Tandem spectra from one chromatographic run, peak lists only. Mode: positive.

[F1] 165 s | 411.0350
>50%: 204.984 245.033
20-50%: 115.006 143.006 201.043
5-20%: 110.979 117.005 160.991 199.052 245.053
<5%: 96.993 168.991 169.033 213.006

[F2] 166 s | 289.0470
>50%: 111.043 128.073 172.062 231.085 254.139 272.151
20-50%: 96.042 149.023 160.994 199.090 231.095
5-20%: 112.042 144.083 178.123

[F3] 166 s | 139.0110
>50%: 93.035 121.030
20-50%: 65.042
5-20%: 65.036 94.040 99.028 122.045
<5%: 67.054 68.030 77.046 80.980 87.026 103.053 122.028

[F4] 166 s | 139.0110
>50%: 65.040 93.034 121.029
5-20%: 80.944 80.952 80.973 94.042 121.039 122.034 122.042 130.080
<5%: 56.968 98.959 113.038

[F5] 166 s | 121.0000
>50%: 77.041
20-50%: 79.052 79.056
5-20%: 50.020 65.036 65.042 66.033 77.036 78.031 93.039 103.053 105.033 105.062 106.063

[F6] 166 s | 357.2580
>50%: 100.113 114.093 213.199
20-50%: 209.166 227.172 340.260
5-20%: 131.119 196.173 215.155 224.120 227.182 244.205 244.217 322.254

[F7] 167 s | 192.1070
>50%: 134.095
20-50%: 121.090
5-20%: 131.071 135.102 146.058 148.115 174.129
<5%: 68.982 106.066 107.070 110.009 116.058 118.061 134.059

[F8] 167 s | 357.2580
>50%: 114.092 213.197
20-50%: 100.108 100.114 209.165 227.176 230.224 322.252 339.279 340.256
5-20%: 155.075 214.198 227.192 340.277

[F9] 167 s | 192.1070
>50%: 121.089 134.098
20-50%: 135.103
5-20%: 122.095 149.054 177.116
<5%: 66.018 87.019 100.023 107.070 108.089 120.081 125.029 159.100

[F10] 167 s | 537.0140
>50%: 204.981
5-20%: 352.997 371.008 520.240
<5%: 160.993 205.986 214.150 232.156 353.013 354.005

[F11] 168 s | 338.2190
>50%: 100.114
20-50%: 176.108
5-20%: 79.057 118.076 141.063 154.125 179.090 191.095 203.045 216.145 217.142 276.195 291.130 307.710

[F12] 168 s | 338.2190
>50%: 100.112
5-20%: 83.085 115.014 123.088 150.090 151.094 151.103 157.059 207.102 226.097 280.130 293.168 297.131 338.222

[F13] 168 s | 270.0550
>50%: 116.013
20-50%: 88.999 110.976 116.019 145.014 154.964 213.006
5-20%: 99.009 115.005 117.018 139.016 211.127 212.099 231.018

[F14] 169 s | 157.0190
>50%: 99.008
20-50%: 53.002 71.013 99.003 111.045 117.059
5-20%: 71.017 72.013 72.992 81.000 127.057 130.066 142.067 143.079

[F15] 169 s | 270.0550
>50%: 116.012 145.015
20-50%: 107.067 110.977 154.967 189.030 213.008
5-20%: 93.012 110.020 115.013 137.987 143.085 167.012 206.087

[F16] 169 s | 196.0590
>50%: 145.084 145.089 145.097 160.115
20-50%: 144.079 146.094 160.124 178.125
5-20%: 120.082 133.071 144.084 159.103 161.104 178.090

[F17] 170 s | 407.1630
>50%: 184.038 197.068 228.168 271.149 280.172 317.157 389.201
20-50%: 127.076 139.080 157.053 167.042 214.142 223.030 307.035

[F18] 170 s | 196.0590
>50%: 145.090 160.114
20-50%: 144.082
5-20%: 93.990 113.953 118.073 130.064 138.126 146.097 147.105 152.044 178.126 181.066
<5%: 83.084

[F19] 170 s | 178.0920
>50%: 96.046
5-20%: 89.038 91.062 92.049 93.976 97.050 107.014 120.081 127.063 135.110 138.056 145.090 148.076 150.095

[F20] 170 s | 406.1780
>50%: 214.143 388.199
20-50%: 214.156 232.155 292.161 352.253 389.216
5-20%: 59.054 97.036 98.039 166.050 204.987 244.057 358.222

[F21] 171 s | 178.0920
>50%: 96.043 96.050
20-50%: 96.038 106.069
5-20%: 55.060 80.069 91.052 96.961 108.065 117.075 121.089 134.059 134.094 161.027

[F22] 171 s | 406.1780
>50%: 214.144 214.152 388.199
20-50%: 85.035 135.047 157.053 196.139 231.020 232.156 283.083 389.196
5-20%: 210.086 309.187 389.277

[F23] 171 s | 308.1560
>50%: 202.159
20-50%: 122.105 123.075 123.083 159.103 164.109 244.164 290.175
5-20%: 121.088 122.092 124.087 176.112 244.177 272.170

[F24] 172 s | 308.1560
>50%: 122.102 123.083 202.159 244.170
20-50%: 123.077 146.101 149.027 160.112 164.107 188.144 202.170 290.175 290.189
5-20%: 272.171

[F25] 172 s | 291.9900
>50%: 120.057 246.962
5-20%: 91.055 192.064 210.077
<5%: 119.048 121.060 247.966

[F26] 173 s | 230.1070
>50%: 102.055
20-50%: 212.085
5-20%: 83.091 88.043 95.023 116.038 121.066 148.058 161.085 174.101 176.099 184.072 184.109 198.065

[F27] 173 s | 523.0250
>50%: 209.003
20-50%: 165.013 357.020
5-20%: 210.007 295.031
<5%: 193.970 227.019 300.010 358.021

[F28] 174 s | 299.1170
>50%: 132.976 174.004
20-50%: 149.024 155.069
5-20%: 147.092 176.965 193.116 195.103 211.132 216.101 217.983 218.002 221.063 282.174

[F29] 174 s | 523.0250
>50%: 209.002
5-20%: 165.012 357.017
<5%: 193.971 210.007 295.026 295.044 296.028 339.023

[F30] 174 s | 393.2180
>50%: 165.016
20-50%: 191.117 209.003 227.970 228.962 348.207
5-20%: 114.090 166.014 208.978 211.053 331.162 357.956 358.214 375.171

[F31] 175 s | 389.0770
>50%: 204.983
20-50%: 160.992 204.974 273.103
5-20%: 100.113 161.998 215.053 274.144 285.053 286.058 325.079 331.061 331.068 345.176

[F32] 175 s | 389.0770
>50%: 160.991 204.987 215.052 273.100 285.061
20-50%: 204.976
5-20%: 161.987 179.033 215.064 240.108 241.090 251.121 285.052 331.071

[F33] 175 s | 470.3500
>50%: 99.016 129.966 157.997 158.009 159.977 173.995 185.143 202.002 204.979 259.999 304.040 305.027 319.067 343.321

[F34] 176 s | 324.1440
>50%: 234.152
20-50%: 104.039 220.136 220.145 229.014 260.174 267.135
5-20%: 125.026 178.056 180.096 207.133 220.127 281.109 306.161

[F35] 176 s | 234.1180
>50%: 152.071
5-20%: 93.058 105.032 159.105 160.039 160.112 161.033 176.108 188.141 188.149
<5%: 134.061 153.072 173.118 189.149

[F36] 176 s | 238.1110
>50%: 178.123
20-50%: 162.092
5-20%: 121.065 136.077 138.093 162.103 174.097 179.136 180.103 220.134
<5%: 137.127 139.094 160.108 197.975

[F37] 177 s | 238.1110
>50%: 178.123
20-50%: 162.093
5-20%: 99.046 109.070 118.071 122.097 122.106 134.100 137.089 144.085 162.085 179.123 180.098 220.131

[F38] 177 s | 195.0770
>50%: 95.027
20-50%: 136.049
5-20%: 82.987 92.054 96.028 106.063 122.090 131.087 135.085 136.077 150.056 150.131 167.076 177.151

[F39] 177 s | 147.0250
>50%: 102.036 130.029
20-50%: 92.048 92.056 120.042
5-20%: 66.045 77.045 91.058 93.051 104.050 120.051 129.045 131.058 132.081

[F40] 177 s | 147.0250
>50%: 92.050 102.034 120.044 130.031
20-50%: 77.038 92.056 104.051 129.048
5-20%: 65.039 91.057 93.052 103.035 129.039 132.085

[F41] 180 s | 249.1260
>50%: 121.087 150.056 160.114 168.102 204.144
20-50%: 115.073 122.060 134.064 137.084 150.087 161.120 167.057 186.121 192.102

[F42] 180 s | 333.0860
>50%: 275.113
5-20%: 147.055 161.069 162.131 171.158 174.049 202.081 204.993 231.086 236.141 252.134 276.114 298.149 298.184

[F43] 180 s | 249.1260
>50%: 91.054 134.066 135.043 150.092 186.125 204.134
20-50%: 120.079 121.086 133.112 143.085 160.121 162.135 168.103 175.099

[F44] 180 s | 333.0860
>50%: 275.114
20-50%: 275.103
5-20%: 112.112 127.076 132.103 159.045 173.076 173.127 189.068 231.087 231.100 234.080 276.107 276.125

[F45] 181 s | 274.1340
>50%: 88.040 116.034 128.072 157.049
20-50%: 74.026 121.067 123.088 134.044 134.052 156.103 233.186
5-20%: 99.008 101.062 114.057

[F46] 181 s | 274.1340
>50%: 88.041 116.035 157.047
20-50%: 74.023 99.012 157.057 233.184
5-20%: 101.058 133.130 153.105 156.103 156.115 215.176 216.177

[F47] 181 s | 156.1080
>50%: 77.043 120.083
20-50%: 77.035 79.055 91.059 102.036 121.083 128.049 128.061 154.066
5-20%: 55.054 78.045 93.070 141.026

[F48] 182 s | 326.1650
>50%: 100.114 164.109 202.159 209.175 227.175 244.171
20-50%: 100.121 123.078 162.134 169.086 209.165 225.116 226.163 290.179

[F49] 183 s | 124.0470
>50%: 77.039
20-50%: 79.055 106.065
<5%: 78.043 107.073

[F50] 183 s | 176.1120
>50%: 94.066
20-50%: 94.074
5-20%: 83.085 91.055 93.055 94.057 115.000 116.977 117.071 135.110 141.050 141.069 146.101 159.090

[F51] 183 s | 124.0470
>50%: 77.039
20-50%: 79.054 106.066
<5%: 78.043

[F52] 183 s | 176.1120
>50%: 94.066
5-20%: 72.988 77.035 91.060 95.067 103.051 117.036 130.064 132.089 134.037 146.097 159.047 160.110 161.128

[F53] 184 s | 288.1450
>50%: 271.138
20-50%: 112.119
5-20%: 112.113 130.085 133.067 134.066 148.062 157.088 170.014 176.155 208.058 212.145 225.122 242.160

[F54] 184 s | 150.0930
>50%: 121.090
5-20%: 58.064 68.981 79.063 120.080 122.089 132.081
<5%: 68.985 68.991 78.033 81.037 92.051 133.045 134.090

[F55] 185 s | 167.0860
>50%: 84.959
20-50%: 84.965
5-20%: 141.072
<5%: 77.037 79.054 85.043 85.077 91.057 121.058 121.072 122.110 147.013 149.054 152.061

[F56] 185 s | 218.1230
>50%: 174.128 176.145
20-50%: 136.073 136.086 141.011 160.111
5-20%: 77.037 107.078 119.062 122.094 130.066 160.123 174.139 177.145

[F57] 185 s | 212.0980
>50%: 130.051
5-20%: 81.078 84.044 85.028 85.033 88.954 98.062 102.061 110.041 112.045 125.061 128.066 159.119 167.066

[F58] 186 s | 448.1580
>50%: 430.174
20-50%: 258.135
5-20%: 112.119 128.039 140.035 185.057 218.066 235.110 240.131 300.142 329.189 389.096 431.173 431.184

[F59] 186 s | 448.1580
>50%: 430.176
5-20%: 96.043 102.054 160.126 191.112 298.142 300.145 323.007 330.078 431.125 431.162 431.177 431.191 431.220

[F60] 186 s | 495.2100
>50%: 477.226
20-50%: 315.172
5-20%: 317.088 478.227
<5%: 145.075 158.999 217.111 234.102 251.113 257.160 259.146 317.188 444.262 455.042

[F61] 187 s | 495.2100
>50%: 477.213 477.228 478.227
20-50%: 315.171
5-20%: 86.041 200.090 215.157 239.083 249.167 276.129 298.050 317.190 347.102 477.247

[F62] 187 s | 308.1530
>50%: 123.081 202.161 244.170
20-50%: 160.117 164.107 290.175
5-20%: 109.064 122.094 122.101 123.075 159.113 164.114 226.171 291.176

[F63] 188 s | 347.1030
>50%: 301.130
20-50%: 203.055 305.167
5-20%: 173.083 185.054 194.117 201.105 206.087 243.098 251.117 266.097 289.012 307.121 312.188

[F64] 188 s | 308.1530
>50%: 202.160 244.168
20-50%: 123.079 160.112 164.105 226.164 290.176
5-20%: 122.092 122.099 164.117 203.164 272.167 290.188 291.179

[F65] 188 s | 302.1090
>50%: 186.055 256.132 284.128
20-50%: 186.064 266.119 284.138 285.137
5-20%: 130.068 142.072 158.068 187.057 220.114 256.141 257.138

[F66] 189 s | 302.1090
>50%: 186.056 284.129
20-50%: 184.085 256.133
5-20%: 142.066 143.076 158.063 166.104 182.058 206.099 210.125 220.118 284.143 285.127

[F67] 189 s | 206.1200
>50%: 122.096
20-50%: 121.088 148.109 148.117
5-20%: 85.066 120.085 158.107 159.108 162.132
<5%: 86.977 105.072 123.099 148.084 189.145

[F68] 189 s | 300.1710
>50%: 89.058 243.087
20-50%: 89.065 133.088 133.095
5-20%: 112.107 112.119 123.094 153.135 200.075 210.160 218.046 242.140 284.132

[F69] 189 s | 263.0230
>50%: 116.074 120.078 120.085
20-50%: 133.081
5-20%: 70.069 97.020 103.058 146.103 182.117 184.108 198.065 218.152 218.160 236.129

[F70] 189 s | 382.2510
>50%: 100.112
20-50%: 276.168
5-20%: 100.121 121.089 164.040 181.061 191.062 220.090 265.055 265.097 267.190 279.117 338.142 341.119

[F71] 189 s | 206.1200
>50%: 122.098 148.112
20-50%: 121.088
5-20%: 85.064 149.117 159.107
<5%: 105.068 120.078 123.099 146.102 160.115

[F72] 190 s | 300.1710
>50%: 89.061 112.112 243.079
20-50%: 133.082 133.089
5-20%: 109.064 121.068 122.105 126.088 143.083 154.129 181.083 186.052 282.169

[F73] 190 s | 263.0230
>50%: 120.080
20-50%: 103.054 116.068 121.068 124.041 164.078 182.081 218.156
5-20%: 70.065 92.058 177.079 189.077 218.116 218.127

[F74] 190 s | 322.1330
>50%: 167.087
20-50%: 129.073 164.111 211.074 304.196
5-20%: 122.098 123.085 125.022 127.073 164.101 168.086 229.078 229.089 229.099

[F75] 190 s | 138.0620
>50%: 121.089
20-50%: 120.080
5-20%: 77.040 79.054 79.060 94.065 106.067 107.070 107.079 120.087
<5%: 78.032 93.073 105.062 122.099

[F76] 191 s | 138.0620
>50%: 121.089
20-50%: 120.080
5-20%: 55.936 77.038 106.067 120.089 122.092
<5%: 52.922 55.933 77.043 79.054 95.069 106.057 108.046

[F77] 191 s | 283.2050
>50%: 112.111
5-20%: 100.110 100.116 107.076 113.114 140.140 172.132 175.118 186.052 240.137
<5%: 107.083 136.118 156.102 237.098

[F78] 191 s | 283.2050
>50%: 112.110 112.118
20-50%: 100.111 140.143
5-20%: 100.119 101.123 107.088 138.101 143.086 172.132 184.086 239.139 247.153 266.113

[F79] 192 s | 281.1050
>50%: 223.095
20-50%: 123.044
5-20%: 109.092 123.083 123.091 125.015 125.024 160.111 179.105 181.064 195.044 224.094 227.047 281.102

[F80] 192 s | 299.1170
>50%: 155.064 155.071 211.131 281.139
20-50%: 186.140 189.093 193.116 193.125 209.117 211.141 212.139 218.043 263.126 272.160

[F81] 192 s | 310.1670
>50%: 164.110 204.139
20-50%: 121.088 162.124 162.134
5-20%: 123.081 146.091 160.109 163.129 205.143 222.145 246.154 250.188 252.124

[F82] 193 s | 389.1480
>50%: 215.051 285.058
20-50%: 86.097 112.112 112.119 121.070 143.117 256.048 343.102
5-20%: 100.118 211.116 243.126 273.110 372.129

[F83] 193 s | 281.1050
>50%: 223.094
20-50%: 125.023 179.108
5-20%: 92.062 109.070 141.114 164.108 181.018 181.064 192.173 199.077 222.123 235.097 266.106

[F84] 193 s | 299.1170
>50%: 155.068
20-50%: 211.133 253.137
5-20%: 112.108 113.117 149.114 180.113 182.120 193.124 210.104 211.124 219.166 253.150 282.208

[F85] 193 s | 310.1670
>50%: 162.129 204.140
20-50%: 121.091 164.103
5-20%: 121.098 141.095 153.097 163.136 222.150 222.159 246.149 250.952 253.104 253.117

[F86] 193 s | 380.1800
>50%: 266.181
20-50%: 137.063 148.119 226.164 266.203 278.153 282.084 362.197 363.064 363.202
5-20%: 88.045 232.132 263.053 288.196

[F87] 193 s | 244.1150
>50%: 133.076 216.150
20-50%: 106.066
5-20%: 86.099 105.054 116.049 173.091 173.099 181.086 217.161
<5%: 82.066 107.052 141.069 198.111

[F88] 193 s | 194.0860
>50%: 112.040
20-50%: 152.114
5-20%: 105.070 107.050 109.072 113.052 120.079 121.079 135.041 135.049 135.082 137.089 148.110 149.070

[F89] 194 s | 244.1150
>50%: 133.077 216.150
5-20%: 86.099 106.064 106.071 107.075 116.048 117.058 123.086 134.077 173.093
<5%: 125.070 162.093 179.992

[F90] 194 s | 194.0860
>50%: 112.039
20-50%: 91.053 112.048 135.046 152.114
5-20%: 98.065 107.050 107.060 107.084 111.079 121.111 135.080 137.086 152.106

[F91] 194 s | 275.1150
>50%: 135.087 145.084 176.070 194.087 229.121 229.130
20-50%: 130.065 135.107 188.067 196.113 209.103 215.132 221.104 230.120

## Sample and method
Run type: blank
Data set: CoverCrop RootExudates LCMS/MS DDA
Accession: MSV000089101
